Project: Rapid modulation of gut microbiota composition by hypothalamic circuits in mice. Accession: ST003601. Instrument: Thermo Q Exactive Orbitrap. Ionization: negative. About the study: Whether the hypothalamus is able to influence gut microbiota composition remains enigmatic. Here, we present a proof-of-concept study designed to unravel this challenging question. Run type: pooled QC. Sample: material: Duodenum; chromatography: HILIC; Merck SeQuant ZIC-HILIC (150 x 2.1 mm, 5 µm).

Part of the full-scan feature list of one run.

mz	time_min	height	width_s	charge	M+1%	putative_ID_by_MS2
91.0044	0.51	7.2e7	29	1	2
68.9958	0.57	1.0e6	30	-	-
61.9883	0.67	8.3e6	16	-	-
86.0001	0.73	1.1e6	13	-	-
465.3053	0.84	3.6e7	10	1	30
265.1478	0.84	1.5e7	10	-	-
293.1790	0.84	3.1e6	17	-	-
567.3005	0.90	9.5e5	13	-	-
91.0044	1.01	1.0e8	27	-	-
321.2107	1.01	1.5e6	17	-	-
498.2900	1.07	5.0e7	10	1	28
512.2689	1.07	3.2e7	10	1	27	C26H42NO7S-
149.9956	1.07	1.0e7	17	1	5
91.0044	1.12	8.2e7	43	-	-
61.9882	1.12	6.8e6	10	-	-
340.1186	1.18	9.8e5	17	1	11
451.2700	1.23	3.3e6	10	1	26	C25H39O7-
221.0128	1.23	1.9e6	10	-	-
182.9895	1.29	1.2e8	16	1	3
228.9944	1.29	7.2e7	16	1	5	C4H3F6O4-
514.2838	1.29	1.2e7	13	1	27
61.9883	1.29	9.7e6	16	-	-
437.2909	1.29	4.4e6	13	-	-	C25H41O6-
68.9958	1.29	2.2e6	13	-	-
132.9930	1.29	2.0e6	20	-	-
245.9842	1.29	1.7e6	13	-	-
125.9301	1.29	1.5e6	16	-	-
117.0571	1.34	5.9e7	10	-	-
129.0571	1.34	5.9e7	10	1	7
172.0990	1.34	2.9e7	13	-	-
131.0726	1.34	1.0e7	13	-	-
103.0411	1.34	7.8e6	13	1	4
158.0833	1.34	5.4e6	16	-	-
83.0255	1.34	2.9e6	10	-	-
187.0984	1.34	1.9e6	13	-	-
96.9610	1.34	1.3e6	13	-	-
373.2597	1.34	9.1e5	10	-	-
149.9956	1.40	6.4e6	85	-	-
144.9246	1.40	2.3e6	13	-	-
202.1092	1.40	2.3e6	10	-	-
293.1789	1.40	1.5e6	10	-	-
145.0518	1.40	1.5e6	13	-	-
100.9346	1.40	9.1e5	13	-	-
465.3048	1.45	2.9e7	10	-	-
222.0269	1.45	2.3e7	13	-	-
190.0552	1.45	1.5e7	13	-	-
451.2699	1.45	3.3e6	16	-	-	C25H39O7-
124.9563	1.45	2.5e6	19	-	-
144.0677	1.45	1.6e6	20	-	-
112.9870	1.50	2.4e8	13	1	2
206.0135	1.50	3.7e7	10	-	-
135.9722	1.50	2.6e7	13	1	2
68.9958	1.50	1.4e7	13	-	-
453.2857	1.50	6.0e6	13	1	26
217.0657	1.50	5.9e6	13	-	-
89.0227	1.50	4.8e6	13	-	-
91.0292	1.50	4.1e6	13	-	-
321.2105	1.50	2.9e6	13	-	-
296.9814	1.50	2.0e6	13	-	-
158.9921	1.50	1.8e6	13	-	-
407.2800	1.50	1.6e6	10	-	-
230.9974	1.50	1.6e6	13	-	-
178.0519	1.50	1.2e6	16	-	-
349.2419	1.50	1.1e6	13	-	-
385.2235	1.56	2.4e7	10	-	-
371.2079	1.56	1.8e7	10	-	-
273.0201	1.56	1.0e7	23	-	-
131.0362	1.56	6.0e6	10	-	-
129.0206	1.56	3.1e6	23	-	-
147.0675	1.56	2.7e6	13	-	-
255.0097	1.56	1.4e6	20	1	7
115.0413	1.61	2.9e6	16	-	-
188.9505	1.61	1.8e6	26	-	-
162.0241	1.61	1.6e6	13	-	-
736.5204	1.61	1.5e6	10	1	51
363.0181	1.61	1.3e6	16	-	-
415.2339	1.61	9.2e5	19	-	-
321.0441	1.67	3.4e7	16	1	16
337.0389	1.67	1.4e7	13	1	15
253.0176	1.67	2.1e6	13	-	-
160.0626	1.67	1.6e6	10	-	-
219.0150	1.67	1.0e6	10	-	-
218.1039	1.72	2.8e7	13	1	10
163.0260	1.72	5.4e6	13	-	-
281.0989	1.72	4.5e6	13	-	-
333.0075	1.72	2.6e6	13	-	-	C15H9O7S-
254.0800	1.72	2.1e6	13	-	-
464.3017	1.72	1.1e6	10	-	-
426.1955	1.72	1.0e6	13	1	23
115.0049	1.78	5.1e6	10	-	-
259.1297	1.78	2.7e6	10	-	-
126.9372	1.78	1.3e6	56	-	-
192.0344	1.83	1.2e6	10	-	-
117.0206	1.89	5.1e8	10	1	5
514.2836	1.89	8.4e6	30	1	27
301.0150	1.89	4.1e6	10	-	-
201.0887	1.89	2.4e6	10	-	-
478.2623	1.89	1.6e6	13	1	28
293.0631	1.89	1.6e6	13	-	-
346.1694	1.89	1.2e6	13	-	-
274.0386	1.89	1.0e6	13	-	-
111.0213	1.94	8.4e6	16	-	-
117.0160	1.94	2.6e6	13	-	-
216.9449	1.94	2.5e6	10	-	-
482.2939	1.94	1.6e6	16	1	27
253.0174	1.94	1.3e6	13	-	-
193.0182	1.94	1.0e6	13	-	-
178.8813	2.00	1.7e6	16	-	-
91.0043	2.05	7.2e7	23	-	-
173.0100	2.05	5.3e7	10	1	6
241.0124	2.05	4.4e7	10	1	8
219.0151	2.05	3.6e7	10	1	8
142.9997	2.05	2.4e7	10	1	7
205.0359	2.05	2.2e7	10	1	8
295.0672	2.05	2.2e7	10	1	11
264.0181	2.05	1.9e7	10	-	-
251.0409	2.05	1.9e7	10	1	8
268.0308	2.05	1.5e7	10	1	8
263.0407	2.05	1.3e7	10	1	10	C9H11O9-
319.0284	2.05	6.3e6	10	1	9
323.0621	2.05	5.7e6	13	1	11	C11H15O11-
99.0096	2.05	5.0e6	13	-	-
129.0206	2.05	4.6e6	10	1	5
145.0154	2.05	3.6e6	10	-	-
208.9863	2.05	2.3e6	10	-	-
111.0101	2.05	1.9e6	10	-	-
85.0299	2.05	1.0e6	10	-	-
116.0366	2.11	3.5e6	13	1	3
75.0090	2.11	2.1e6	23	-	-
236.0051	2.11	1.9e6	13	-	-
332.9788	2.11	1.3e6	13	-	-
161.0467	2.16	5.5e6	10	1	5	C6H9O5-
305.0700	2.16	1.2e6	13	-	-
68.9958	2.16	1.1e6	30	-	-
865.5056	2.16	1.1e6	17	1	57
188.0031	2.27	1.6e6	13	-	-
778.5714	2.27	1.1e6	13	1	45
71.0138	2.33	2.3e6	13	-	-
376.1438	2.33	1.1e6	17	1	17
115.0050	2.38	8.9e7	13	1	5
91.0044	2.38	7.3e7	36	-	-
231.0150	2.38	2.7e7	10	1	9
160.0627	2.38	1.1e7	13	1	6
161.0103	2.38	3.4e6	16	-	-
817.5043	2.38	2.9e6	13	1	47
387.2026	2.38	2.6e6	16	1	17
179.0394	2.38	2.5e6	13	-	-
429.2131	2.38	1.5e6	16	1	23
351.0181	2.38	1.3e6	13	-	-	C15H11O8S-
232.0651	2.38	1.2e6	13	1	10
819.5175	2.38	1.2e6	13	1	41
276.0723	2.38	9.7e5	10	-	-
196.9769	2.44	1.4e7	17	1	4
87.0094	2.44	5.0e6	10	-	-
343.1625	2.55	2.7e6	13	1	14
406.1582	2.55	1.7e6	13	-	-
496.2739	2.60	3.7e7	20	1	29
87.0094	2.60	1.8e7	13	1	4
61.9883	2.60	1.2e7	13	-	-
510.2527	2.60	1.1e7	13	1	29
515.2680	2.60	5.0e6	10	1	28
126.9372	2.60	4.6e6	13	1	2
392.1387	2.60	4.6e6	13	1	18
494.2578	2.60	4.2e6	13	1	30
415.1975	2.60	2.6e6	16	1	22
217.0181	2.60	2.5e6	13	-	-
393.0651	2.60	2.2e6	13	1	17
769.5053	2.60	2.0e6	13	1	43
159.0309	2.60	1.9e6	13	-	-
80.9752	2.60	1.9e6	13	-	-
554.3165	2.60	1.8e6	13	1	32
237.0805	2.60	1.7e6	13	-	-	C9H17O5S-
86.0001	2.60	1.5e6	76	-	-
319.0970	2.60	1.4e6	10	-	-
68.9958	2.60	1.3e6	26	-	-
771.5204	2.60	1.3e6	13	1	41
367.0132	2.60	1.3e6	17	-	-
145.0518	2.60	1.2e6	13	-	-
133.0519	2.60	1.2e6	13	-	-
223.0651	2.60	1.2e6	10	-	-
144.9930	2.60	1.0e6	56	-	-
262.0024	2.60	9.8e5	16	-	-
273.0073	2.66	1.3e7	16	1	10
364.1800	2.66	2.6e6	16	1	16
242.9969	2.66	2.5e6	13	-	-
187.0733	2.66	2.2e6	13	-	-
290.1066	2.66	1.4e6	10	-	-	C12H20NO5S-
464.3017	2.77	3.4e6	16	1	28	glycocholic acid, C26H43NO6 [M-H]-
128.0367	2.82	2.6e7	16	1	6
182.0467	2.82	4.7e6	20	1	8
91.0044	2.87	7.6e7	26	-	-
160.0449	2.87	7.2e7	13	1	6
344.0398	2.87	1.9e6	13	1	9
321.0948	2.87	1.5e6	10	-	-
68.9958	2.87	1.2e6	36	-	-
164.0520	2.93	4.7e6	13	1	3
481.2076	2.93	4.3e6	13	1	26
119.0363	2.93	1.9e6	13	-	-
245.0125	2.98	1.1e6	16	1	10
231.0989	2.98	1.0e6	16	-	-
159.0310	2.98	9.9e5	13	-	-
206.0465	3.04	2.2e7	13	1	11
242.0229	3.04	2.4e6	13	-	-
269.0413	3.04	2.3e6	13	-	-
333.9583	3.09	1.7e6	10	-	-
316.7391	3.14	1.2e6	13	-	-
87.0093	3.14	1.1e6	59	-	-
110.9770	3.20	1.0e7	22	-	-
126.9063	3.25	6.0e7	16	-	-
196.9768	3.25	4.5e6	10	-	-
172.9113	3.25	1.7e6	13	-	-
512.2694	3.30	3.0e8	13	1	31	C26H42NO7S-
333.0076	3.30	2.1e6	13	-	-
223.0650	3.30	1.5e6	13	-	-
246.9920	3.30	1.3e6	13	-	-
128.0705	3.30	1.1e6	13	-	-
498.2898	3.36	9.1e7	16	1	29
496.2738	3.36	2.9e7	13	1	27
61.9882	3.36	1.0e7	13	-	-
510.2527	3.36	6.0e6	13	1	29
103.0046	3.36	5.4e6	16	1	3
86.0001	3.36	1.2e6	52	-	-
545.2773	3.36	1.2e6	13	1	29
275.0229	3.36	9.6e5	13	-	-
320.1175	3.36	9.3e5	13	-	-
135.9721	3.41	5.1e6	33	-	-
189.0412	3.41	2.7e6	16	-	-
381.1014	3.41	2.4e6	16	1	19
117.0206	3.41	1.9e6	26	-	-
68.9957	3.41	1.2e6	16	-	-
365.0704	3.41	1.2e6	13	-	-
199.0731	3.41	9.7e5	13	-	-
92.0076	3.46	1.8e6	26	-	-
687.3558	3.46	1.4e6	13	1	34
188.0573	3.52	2.2e7	16	1	8
146.0470	3.52	1.3e7	17	1	5
195.0517	3.52	1.0e7	17	1	6
185.0230	3.52	3.6e6	13	1	5
149.0466	3.52	3.5e6	17	1	5
86.0001	3.58	1.1e6	13	-	-
209.0421	3.58	1.1e6	17	1	9
92.0078	3.63	1.7e6	23	-	-
61.9883	3.69	1.4e7	16	-	-
146.0293	3.69	4.4e6	16	-	-
212.0418	3.69	2.1e6	23	1	6
351.0691	3.69	1.3e6	16	1	14
132.8691	3.69	1.2e6	49	-	-
117.0206	3.74	1.2e6	16	-	-
61.9882	3.96	2.1e6	19	-	-
117.0206	4.01	1.3e6	45	-	-
61.9883	4.12	1.7e6	16	-	-
92.0077	4.23	1.8e6	42	-	-
512.2690	4.34	4.9e7	16	1	30	C26H42NO7S-
496.2734	4.39	3.2e6	29	1	25
212.0028	4.39	1.7e6	13	-	-
494.2577	4.45	1.5e6	13	1	25
515.2668	4.45	1.3e6	16	-	-
254.9817	4.50	7.6e6	26	1	6	C6H7O9S-
61.9883	4.50	2.5e6	19	-	-
554.3163	4.50	1.3e6	16	1	34
135.0326	4.55	9.6e7	13	1	5
174.0417	4.55	3.3e6	16	1	7
181.0376	4.55	2.7e6	13	1	7
279.9953	4.55	1.3e6	16	1	10
136.0295	4.55	1.3e6	13	-	-
745.5035	4.61	1.1e6	19	1	47
747.5189	4.66	2.6e6	23	1	44
89.0251	4.71	8.1e6	42	-	-
149.0466	4.71	2.2e6	36	1	6
212.0418	4.71	1.6e6	29	1	5
146.0293	4.71	1.4e6	46	-	-
86.0001	4.71	1.1e6	23	-	-
134.0485	4.71	1.1e6	16	1	5
126.9372	4.77	1.4e6	46	-	-
132.8691	4.77	1.3e6	13	-	-
91.0044	4.82	8.1e7	13	-	-
61.9883	4.82	5.4e6	20	-	-
149.9956	4.82	4.9e6	189	-	-
187.0733	4.82	4.9e6	16	1	7
68.9958	4.82	1.2e6	85	-	-
89.0251	4.88	7.6e6	46	-	-
185.0230	4.88	4.0e6	26	-	-
147.0311	4.88	3.8e6	29	1	6
105.0205	4.88	3.2e6	20	1	3
226.9969	4.88	1.3e6	20	1	18
86.0001	4.88	1.3e6	36	-	-
187.0201	4.88	1.2e6	26	1	5
91.0045	4.93	7.7e7	13	-	-
195.0518	4.93	6.1e6	33	1	7
404.1926	4.93	9.3e5	13	1	23
61.9883	4.99	5.6e6	26	-	-
421.1365	4.99	1.1e6	16	1	21
306.0579	5.04	8.7e6	16	1	9
279.0389	5.04	6.8e6	16	1	10
68.9958	5.04	1.1e6	13	-	-
289.0678	5.10	2.1e7	16	1	10
243.0624	5.10	1.2e7	16	1	8
395.0960	5.10	3.2e6	13	1	16
758.3572	5.10	3.1e6	20	1	42
357.0554	5.10	1.2e6	16	1	14
349.0891	5.10	1.1e6	16	1	12
151.0273	5.15	9.6e7	16	1	5
666.3185	5.15	4.5e6	16	1	38
303.0596	5.15	2.6e6	13	1	11
214.0224	5.15	1.4e6	16	1	6
152.0243	5.15	1.3e6	16	-	-
92.0077	5.31	1.9e6	75	-	-
173.0576	5.31	1.9e6	16	1	5
135.9721	5.31	1.4e6	29	-	-
173.0100	5.37	4.9e6	33	1	7
129.0206	5.37	1.0e6	29	1	6
91.0043	5.48	8.3e7	36	1	0
91.0043	5.86	7.9e7	26	-	-
514.2848	5.91	1.9e8	29	1	30
500.2683	6.02	2.4e6	16	-	-
357.0797	6.02	1.4e6	10	-	-
512.2692	6.07	1.2e8	13	1	30	C26H42NO7S-
91.0044	6.13	8.9e7	10	-	-
510.2527	6.13	3.1e6	13	1	29
487.2368	6.13	2.4e6	10	1	28
91.0043	6.18	9.6e7	23	-	-
133.0155	6.18	1.5e7	33	1	4
149.9956	6.18	3.7e6	53	-	-
203.0680	6.18	2.5e6	13	-	-
61.9882	6.18	2.0e6	33	-	-
105.0204	6.18	1.2e6	13	-	-
209.0673	6.23	5.8e6	13	1	7
91.0043	6.45	9.7e7	53	-	-
766.5422	6.62	2.3e6	13	1	50
738.5090	6.68	1.0e6	13	1	47
742.5399	6.79	1.9e6	13	1	42
514.2528	6.95	2.8e6	16	-	-
833.5198	6.95	1.4e6	13	1	44
861.5517	6.95	9.6e5	13	1	53
514.2847	7.01	5.0e8	16	1	31
128.5744	7.01	2.1e6	16	-	-
512.2682	7.06	3.7e6	10	1	35	C26H42NO7S-
514.3168	7.06	2.3e6	20	1	52
92.0076	7.12	2.7e6	89	-	-
313.0235	7.12	2.5e6	13	-	-
528.2625	7.12	1.3e6	16	1	27
530.2785	7.17	2.8e6	16	1	31
132.8691	7.17	1.4e6	10	-	-
228.9944	7.22	2.3e7	65	1	5	C4H3F6O4-
112.9870	7.22	1.1e7	65	1	0
89.0251	7.22	6.9e6	62	-	-
325.0413	7.22	1.7e6	16	1	13
142.9997	7.22	1.6e6	10	-	-
145.0154	7.22	1.2e6	39	1	6
166.0190	7.28	7.4e6	13	1	4
237.0255	7.28	5.4e6	39	1	7
129.0207	7.28	2.2e6	16	-	-
358.0450	7.28	1.4e6	13	-	-
224.7634	7.28	1.1e6	16	-	-
270.9457	7.33	3.2e7	13	1	6
133.0155	7.33	2.4e7	55	1	4
78.9192	7.33	4.2e6	13	-	-
80.9172	7.33	4.1e6	10	-	-
288.6193	7.33	2.3e6	13	2	31
197.0674	7.33	2.2e6	13	1	6
151.0623	7.33	2.0e6	13	-	-
222.7653	7.33	1.6e6	16	-	-
256.9490	7.33	1.2e6	16	-	-
254.9510	7.33	1.2e6	16	-	-
199.9975	7.33	1.1e6	16	2	18
267.0734	7.39	1.0e8	13	1	11
117.0206	7.39	5.1e6	10	1	4
313.0789	7.39	4.2e6	13	-	-	C11H13N4O7-
115.0049	7.39	1.5e6	20	-	-
268.0703	7.39	1.2e6	13	-	-
105.0205	7.39	1.2e6	26	-	-
135.0316	7.39	1.0e6	13	-	-
331.0342	7.44	1.5e7	13	1	10
139.0083	7.44	1.2e7	13	1	3
80.9656	7.44	5.0e6	13	-	-
495.1186	7.44	2.6e6	13	1	23
315.0391	7.44	1.5e6	13	-	-
348.0872	7.44	1.5e6	23	1	15
183.0340	7.50	3.7e6	10	-	-
786.5311	7.50	1.2e6	20	1	52
178.8163	7.50	9.7e5	13	-	-
266.0879	7.50	9.3e5	13	-	-
175.0257	7.55	1.4e7	16	-	-	C6H7O6-
553.1008	7.55	7.9e6	13	1	27
126.9372	7.55	1.2e6	62	-	-
254.0155	7.60	2.1e7	19	1	6
226.9970	7.60	1.4e7	19	1	7
530.2783	7.60	6.8e6	13	1	28
61.9883	7.60	5.0e6	23	-	-
500.2775	7.60	2.5e6	10	-	-
229.1559	7.60	2.4e6	13	1	10
464.3143	7.60	2.1e6	10	-	-
152.0034	7.60	1.5e6	10	-	-
524.2771	7.60	1.3e6	10	-	-
124.9927	7.66	3.8e7	13	-	-
436.2832	7.66	4.0e6	10	-	-	C21H43NO6P-
99.0097	7.66	3.0e6	42	-	-
129.0207	7.66	2.5e6	33	1	5
305.0125	7.66	2.5e6	19	-	-
134.8662	7.66	1.9e6	32	-	-
